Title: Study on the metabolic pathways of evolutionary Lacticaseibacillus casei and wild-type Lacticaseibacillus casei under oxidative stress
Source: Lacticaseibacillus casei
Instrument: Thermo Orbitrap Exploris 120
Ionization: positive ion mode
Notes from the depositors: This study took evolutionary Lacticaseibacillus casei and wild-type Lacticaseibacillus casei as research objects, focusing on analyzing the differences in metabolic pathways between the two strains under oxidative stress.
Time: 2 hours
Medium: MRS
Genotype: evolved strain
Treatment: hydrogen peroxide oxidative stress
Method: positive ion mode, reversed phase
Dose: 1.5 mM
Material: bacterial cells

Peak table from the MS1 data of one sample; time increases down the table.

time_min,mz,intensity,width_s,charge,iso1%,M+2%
6.36,832.5445,3.8e6,13,1,55,-
6.36,740.9658,3.4e6,13,2,46,-
6.36,877.0724,2.4e6,10,2,60,-
6.36,764.4492,2.2e6,12,2,80,-
6.36,706.9580,2.0e6,11,2,76,-
6.37,284.2946,5.8e6,4,1,22,-
6.37,854.5575,3.4e6,12,2,85,-
6.37,879.0476,2.3e6,12,-,-,-
6.37,674.4226,2.2e6,11,-,-,-
6.37,738.4878,4.0e6,12,-,-,-
6.37,835.0217,2.7e6,13,-,-,-
6.38,811.5348,2.1e6,11,-,-,-
6.38,694.4614,2.2e6,13,-,-,-
6.38,857.5358,2.2e6,13,1,26,-
6.39,671.4450,3.4e6,12,2,73,-
6.39,833.0461,3.3e6,11,-,-,-
6.39,813.5099,2.8e6,11,2,55,-
6.39,810.5312,4.2e6,11,-,-,-
6.39,855.5610,1.8e6,11,-,-,-
6.40,696.4374,3.2e6,13,-,-,-
6.40,835.5233,2.8e6,13,-,-,-
6.40,649.4298,2.1e6,8,-,-,-
6.40,676.4313,1.8e6,15,-,-,-
6.40,693.4574,6.2e6,12,-,-,-
6.40,766.5047,4.5e6,12,-,-,-
6.40,716.4749,3.7e6,12,-,-,-
6.40,813.0085,3.4e6,12,-,-,-
6.40,791.4969,3.0e6,11,1,28,29
6.41,336.3259,3.2e6,3,1,26,-
6.41,673.9225,3.0e6,13,-,-,-
6.41,280.2633,9.3e6,2,1,22,-
6.41,788.5177,4.4e6,12,-,-,-
6.41,811.0331,3.8e6,13,-,-,-
6.41,746.9697,3.0e6,14,-,-,-
6.42,744.4922,4.4e6,12,1,36,-
6.42,767.0069,3.5e6,13,1,23,-
6.42,769.4838,2.8e6,13,2,51,-
6.42,790.9955,3.5e6,13,-,-,-
6.42,688.5206,2.0e6,2,1,33,-
6.43,747.4714,2.7e6,12,-,-,-
6.43,789.0200,3.8e6,13,2,50,-
6.43,768.9826,3.2e6,13,1,44,-
6.44,644.4945,2.8e6,3,1,37,-
6.45,702.9435,2.0e6,12,-,-,-
6.46,457.2865,3.4e6,4,1,33,-
6.46,744.9939,3.2e6,12,-,-,-
6.46,700.9674,1.9e6,14,2,54,-
6.46,767.5087,1.7e6,13,-,-,-
6.46,600.4681,4.6e6,3,1,33,-
6.46,722.4789,3.3e6,13,2,83,-
6.46,605.4254,2.0e6,3,1,37,-
6.47,724.9566,2.8e6,13,2,71,-
6.47,502.3443,2.0e6,4,1,36,-
6.47,561.3971,1.9e6,3,1,41,-
6.48,556.4417,4.7e6,3,1,33,-
6.48,700.4658,2.6e6,14,-,-,-
6.48,678.4523,1.8e6,15,2,77,-
6.49,512.4155,5.9e6,3,1,25,-
6.49,517.3710,2.5e6,3,1,34,-
6.51,468.3893,4.7e6,3,1,25,-
6.51,342.2277,3.2e6,2,1,22,-
6.51,473.3447,2.8e6,3,1,28,-
6.51,301.2012,2.1e6,2,-,-,-
6.51,299.2579,5.7e6,6,1,21,-
6.52,424.3631,3.8e6,3,1,26,-
6.52,429.3185,3.0e6,3,1,32,-
6.53,380.3369,2.5e6,3,1,26,-
6.53,385.2924,2.4e6,3,1,24,-
6.53,341.2661,1.7e6,2,-,-,-
6.55,842.6200,2.0e6,4,1,48,-
6.59,798.5935,2.4e6,5,1,52,-
6.59,644.9202,1.9e6,5,2,98,-
6.60,642.4429,2.7e6,4,2,74,-
6.60,939.0871,2.1e6,10,2,107,-
6.62,620.4295,4.7e6,4,2,71,-
6.62,961.6031,1.8e6,11,1,38,-
6.62,870.5704,6.4e6,11,2,94,-
6.62,892.5837,5.7e6,10,2,101,-
6.62,914.5966,4.1e6,10,2,99,-
6.62,895.0611,4.1e6,11,2,93,-
6.62,936.6099,3.3e6,8,2,90,-
6.62,874.0514,2.7e6,10,-,-,-
6.62,958.6240,2.5e6,8,2,92,-
6.62,850.0641,1.7e6,8,-,-,-
6.63,622.9070,3.1e6,4,2,65,-
6.63,917.0739,2.9e6,10,2,122,-
6.63,754.5676,2.7e6,4,1,40,-
6.65,873.0480,5.0e6,10,-,-,-
6.65,871.5744,3.2e6,11,-,-,-
6.66,598.4161,5.3e6,5,2,82,-
6.66,684.4529,1.8e6,4,2,85,-
6.66,73.0648,3.6e6,2,-,-,-
6.67,600.8938,4.0e6,4,2,74,-
6.68,826.5442,7.5e6,12,2,88,-
6.68,829.0220,6.1e6,11,2,96,-
6.68,873.5505,5.1e6,12,-,-,-
6.68,664.9176,2.2e6,3,2,78,-
6.68,896.0648,2.2e6,11,-,-,-
6.68,614.4838,2.0e6,7,-,-,-
6.68,804.5312,7.6e6,13,2,84,-
6.68,848.5575,7.0e6,13,2,89,-
6.68,807.0090,5.6e6,13,-,-,-
6.68,851.0349,5.2e6,12,2,96,-
6.68,662.4405,3.3e6,4,2,69,-
6.68,785.9993,2.3e6,13,-,-,-
6.69,640.4269,5.1e6,4,2,67,-
6.69,642.9046,3.6e6,4,2,69,-
6.69,852.0386,2.5e6,11,-,-,-
6.69,824.5737,2.0e6,9,-,-,-
6.69,868.6008,1.8e6,9,1,44,-
6.70,578.8806,5.3e6,5,2,70,-
6.70,577.4057,1.8e6,5,-,-,-
6.71,620.8912,4.5e6,4,2,74,-
6.71,518.3758,3.3e6,5,1,36,-
6.71,618.4136,7.6e6,4,2,68,-
6.71,473.3179,5.4e6,6,1,34,-
6.71,827.5485,3.9e6,12,-,-,-
6.72,576.9044,4.6e6,4,1,11,-
6.72,782.5180,7.3e6,13,2,79,-
6.72,785.4983,5.5e6,11,1,22,-
6.72,741.4726,4.0e6,12,-,-,-
6.73,596.4003,1.1e7,4,2,61,-
6.73,598.8781,7.7e6,4,2,56,-
6.73,760.5050,6.6e6,12,-,-,-
6.73,807.5105,5.6e6,11,2,51,-
6.73,762.9829,4.9e6,13,2,72,-
6.73,697.4467,2.3e6,12,-,-,-
6.73,666.5145,2.0e6,4,1,33,-
6.73,796.0196,1.8e6,12,2,84,-
6.73,559.3450,1.7e6,4,1,30,-
6.74,738.4920,5.0e6,13,2,82,-
6.74,574.3872,1.2e7,4,2,69,-
6.74,576.8648,8.7e6,4,2,61,-
6.74,784.9958,6.1e6,13,-,-,-
6.74,716.9811,3.2e6,11,-,-,-
6.74,337.2736,2.6e6,55,-,-,-
6.74,780.5473,2.5e6,7,1,41,-
6.74,719.4584,2.5e6,12,2,49,-
6.74,300.2896,2.2e6,4,-,-,-
6.74,642.9439,2.0e6,3,2,47,-
6.75,579.3427,2.2e6,4,-,-,-
6.75,741.9735,1.7e6,11,2,58,-
6.76,761.0071,4.9e6,13,2,54,-
6.76,642.4428,2.8e6,4,1,34,-
6.76,570.4576,2.6e6,8,-,-,-
6.76,622.9069,2.5e6,4,2,76,-
6.76,736.5170,1.7e6,8,1,56,-
6.76,552.3741,1.1e7,4,2,58,-
6.76,555.3534,4.8e6,5,1,9,-
6.76,740.9699,4.2e6,12,-,-,-
6.76,620.4292,3.9e6,4,2,60,-
6.76,557.3296,2.3e6,5,1,28,-
6.76,622.4457,1.8e6,4,2,69,-
6.77,716.4791,3.7e6,13,-,-,-
6.77,530.3611,6.2e6,5,2,54,-
6.77,533.3405,3.8e6,5,2,40,-
6.77,718.9567,3.3e6,12,-,-,-
6.78,598.4163,5.5e6,4,2,66,-
6.78,600.8936,3.4e6,3,1,27,-
6.78,526.4313,2.8e6,8,1,37,-
6.78,684.4530,2.1e6,3,2,82,-
6.78,535.3173,2.0e6,5,1,25,-
6.79,482.4050,2.9e6,8,1,32,-
6.79,696.9434,2.3e6,14,-,-,-
6.79,998.6620,2.0e6,5,1,61,-
6.79,508.3478,1.8e6,4,-,-,-
6.80,576.4025,7.2e6,4,2,67,-
6.80,664.9173,2.9e6,3,2,58,-
6.80,601.3946,2.4e6,5,2,39,-
6.80,578.8805,5.1e6,4,1,24,-
6.80,662.4399,3.4e6,4,2,72,-
6.80,443.3341,2.5e6,7,1,26,-
6.80,694.4656,2.5e6,12,-,-,-
6.81,600.4323,3.1e6,5,2,69,-
6.81,811.5391,2.1e6,11,1,41,-
6.81,602.9096,1.9e6,4,2,74,-
6.81,640.4266,5.2e6,3,2,76,-
6.81,642.9044,3.9e6,3,2,75,-
6.81,438.3787,2.3e6,8,1,32,-
6.82,554.3897,9.9e6,4,2,63,-
6.82,814.0162,1.7e6,11,1,41,-
6.82,694.9680,1.9e6,10,2,52,-
6.82,812.0408,1.8e6,10,-,-,-
6.83,618.4134,9.3e6,3,2,75,-
6.83,620.8911,6.8e6,3,2,67,-
6.83,556.8673,6.7e6,4,2,67,-
6.83,855.5655,1.7e6,11,1,48,-
6.83,537.3322,2.3e6,7,-,-,-
6.84,532.3763,9.8e6,5,2,60,-
6.84,534.8543,8.5e6,7,2,58,-
6.84,596.4002,1.1e7,4,2,74,-
6.84,598.8779,9.2e6,3,2,60,-
6.84,394.3313,3.9e6,4,1,29,-
6.84,601.3557,2.1e6,3,2,59,-
6.85,578.4183,4.3e6,4,2,57,-
6.85,501.8503,1.7e6,5,2,76,-
6.86,512.8411,7.6e6,6,2,57,-
6.86,510.3634,6.2e6,4,2,59,-
6.86,580.8961,3.0e6,5,2,68,-
6.86,515.3189,2.8e6,6,1,21,-
